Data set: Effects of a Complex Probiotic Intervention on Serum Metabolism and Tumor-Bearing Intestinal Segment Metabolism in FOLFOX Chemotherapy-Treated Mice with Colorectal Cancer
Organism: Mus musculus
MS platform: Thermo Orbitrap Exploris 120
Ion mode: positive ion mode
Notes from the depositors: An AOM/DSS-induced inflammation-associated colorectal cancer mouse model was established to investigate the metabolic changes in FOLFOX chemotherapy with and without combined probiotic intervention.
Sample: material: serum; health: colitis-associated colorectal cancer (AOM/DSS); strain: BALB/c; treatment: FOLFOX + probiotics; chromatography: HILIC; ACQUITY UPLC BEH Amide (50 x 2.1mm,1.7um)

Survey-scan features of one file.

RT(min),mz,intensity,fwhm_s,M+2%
0.71,443.272,2.4e5,11,-
0.71,791.542,2.2e5,9,-
0.71,92.037,2.1e5,43,-
0.72,318.300,7.4e5,5,-
0.72,99.055,6.5e5,15,-
0.72,78.175,4.9e5,19,-
0.72,398.290,3.5e5,3,-
0.72,689.558,3.4e5,16,-
0.72,89.843,2.5e5,11,-
0.72,816.642,2.4e5,9,-
0.72,1175.863,2.4e5,5,-
0.72,482.293,2.0e5,12,-
0.72,100.112,2.0e5,29,-
0.72,438.378,1.4e5,33,-
0.72,839.559,1.4e5,5,-
0.73,125.071,1.9e6,7,-
0.73,842.626,1.1e6,8,-
0.73,786.675,8.5e5,9,-
0.73,701.557,7.7e5,12,-
0.73,137.071,4.9e5,22,-
0.73,158.060,4.1e5,26,-
0.73,870.656,4.1e5,6,-
0.73,482.404,2.7e5,30,-
0.73,101.071,2.3e5,38,-
0.74,300.290,1.0e6,4,-
0.74,568.340,6.1e5,18,-
0.74,279.159,5.1e5,32,-
0.74,149.023,4.5e5,64,-
0.74,429.373,4.2e5,28,-
0.74,81.045,4.1e5,30,-
0.74,191.023,3.3e5,5,-
0.74,423.275,2.4e5,5,-
0.74,180.175,2.3e5,4,-
0.74,401.261,1.7e5,11,-
0.74,854.560,1.7e5,25,-
0.74,600.468,1.5e5,13,-
0.74,389.257,1.5e5,23,-
0.75,102.128,2.0e6,10,-
0.75,226.180,1.2e6,3,-
0.75,244.190,1.0e6,4,-
0.75,90.091,8.5e5,44,-
0.75,795.570,6.0e5,14,-
0.75,627.534,2.9e5,32,-
0.75,140.082,2.7e5,7,-
0.75,170.071,2.7e5,30,-
0.75,465.285,2.6e5,9,-
0.75,198.185,2.5e5,5,-
0.75,274.201,2.5e5,3,-
0.75,628.499,2.4e5,17,-
0.75,496.420,2.1e5,32,-
0.75,283.175,1.9e5,17,-
0.75,174.128,1.9e5,32,-
0.75,167.093,1.9e5,3,-
0.75,712.454,1.9e5,7,-
0.75,749.529,1.8e5,12,-
0.75,672.525,1.7e5,32,-
0.75,721.594,1.6e5,9,-
0.75,133.079,1.6e5,9,-
0.75,803.053,1.5e5,4,-
0.75,793.596,1.3e5,3,-
0.77,108.056,2.1e6,29,-
0.77,218.092,1.0e6,27,-
0.77,122.071,1.0e6,28,-
0.77,500.304,8.5e5,11,-
0.77,173.071,7.1e5,32,-
0.77,272.185,6.8e5,13,-
0.77,175.086,5.6e5,37,-
0.77,525.375,3.9e5,21,-
0.77,110.071,3.8e5,35,-
0.77,97.040,3.5e5,28,-
0.77,251.077,3.2e5,4,-
0.77,130.086,2.9e5,27,-
0.77,102.091,2.7e5,39,-
0.77,172.087,2.4e5,32,-
0.77,157.076,2.2e5,19,-
0.77,149.071,2.0e5,28,-
0.77,150.055,1.8e5,17,-
0.77,445.288,1.7e5,15,-
0.77,379.248,1.7e5,7,-
0.77,88.022,1.6e5,28,-
0.77,338.341,1.6e5,28,-
0.77,169.076,1.4e5,19,-
0.77,856.637,1.4e5,4,-
0.77,72.044,1.4e5,23,-
0.78,226.159,4.5e5,58,-
0.78,344.316,3.9e5,5,-
0.78,167.081,3.1e5,24,-
0.78,124.087,2.6e5,28,-
0.78,246.097,2.1e5,7,-
0.78,445.790,2.0e5,7,-
0.78,464.283,1.8e5,12,-
0.78,779.540,1.7e5,8,-
0.78,306.123,1.4e5,17,-
0.78,329.232,1.3e5,4,-
0.78,189.066,1.2e5,23,-
0.79,171.149,8.3e5,39,-
0.79,140.118,5.7e5,28,-
0.79,114.091,4.5e5,31,-
0.79,146.060,3.4e5,23,-
0.79,287.077,3.3e5,25,-
